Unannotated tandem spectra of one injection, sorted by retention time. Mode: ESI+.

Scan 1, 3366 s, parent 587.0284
strong (>30%): 568.8799 542.1281
medium (5-30%): 559.0756 569.8824 541.0657 569.0959 542.8985 558.0930 568.1245 516.0705

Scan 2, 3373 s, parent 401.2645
strong (>30%): 370.2417
medium (5-30%): 369.2385 338.2157 337.2121 384.2576
weak (<5%): 243.1786

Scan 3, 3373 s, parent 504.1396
strong (>30%): 412.0448 487.0930
medium (5-30%): 384.0499 459.2795 411.0981
weak (<5%): 486.1014 453.3349 157.0490 181.0329 386.6720

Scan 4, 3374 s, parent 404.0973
strong (>30%): 372.2470 371.2444
medium (5-30%): 370.2420 386.0844 340.2208 339.2179 338.2164
weak (<5%): 369.2392 375.9908 366.8676

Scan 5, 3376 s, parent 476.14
strong (>30%): 459.0817 450.0609 441.0717 249.1961 408.0497
medium (5-30%): 405.0871 431.0865 449.0761 377.0928 457.3537

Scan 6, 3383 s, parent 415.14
strong (>30%): 383.2176 273.1810 259.2018 397.2698 370.0819 397.2328 256.1542
medium (5-30%): 396.9578 397.0706 383.2557

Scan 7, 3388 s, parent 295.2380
strong (>30%): 277.2275 168.1747
medium (5-30%): 278.2114
weak (<5%): 260.2010

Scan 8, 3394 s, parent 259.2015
strong (>30%): 209.1650 227.1756
medium (5-30%): 100.1121 210.1490
weak (<5%): 242.1753 117.1387 242.1389

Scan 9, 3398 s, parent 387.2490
strong (>30%): 369.2382 337.2122 355.2229
weak (<5%): 227.1755 228.1595 210.1490 242.1751

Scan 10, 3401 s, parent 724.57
strong (>30%): 524.1193 679.4146 523.1161 506.1085 670.0638 661.1124 616.1742
medium (5-30%): 679.1226 505.1050 671.0699

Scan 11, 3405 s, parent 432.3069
strong (>30%): 414.0792 387.0907
medium (5-30%): 396.0506 388.0820 397.0538 386.0879 387.2006 320.9189
weak (<5%): 415.0671 370.0706

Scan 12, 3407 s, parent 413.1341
strong (>30%): 395.0663 396.0527 386.0660
medium (5-30%): 369.0793 175.0025 396.1277 342.0761 397.0546 279.0289 341.0923

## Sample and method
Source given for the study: environmental samples
MS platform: LTQ Orbitrap Velos Pro
Study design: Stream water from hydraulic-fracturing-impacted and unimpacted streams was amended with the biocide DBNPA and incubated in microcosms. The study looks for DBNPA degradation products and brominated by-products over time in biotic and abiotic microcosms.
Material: stream water
Microcosm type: biotic
Setting: East Elk stream
Treatment: DBNPA biocide
Time: day 0
Health: hydraulic fracturing unimpacted
Study: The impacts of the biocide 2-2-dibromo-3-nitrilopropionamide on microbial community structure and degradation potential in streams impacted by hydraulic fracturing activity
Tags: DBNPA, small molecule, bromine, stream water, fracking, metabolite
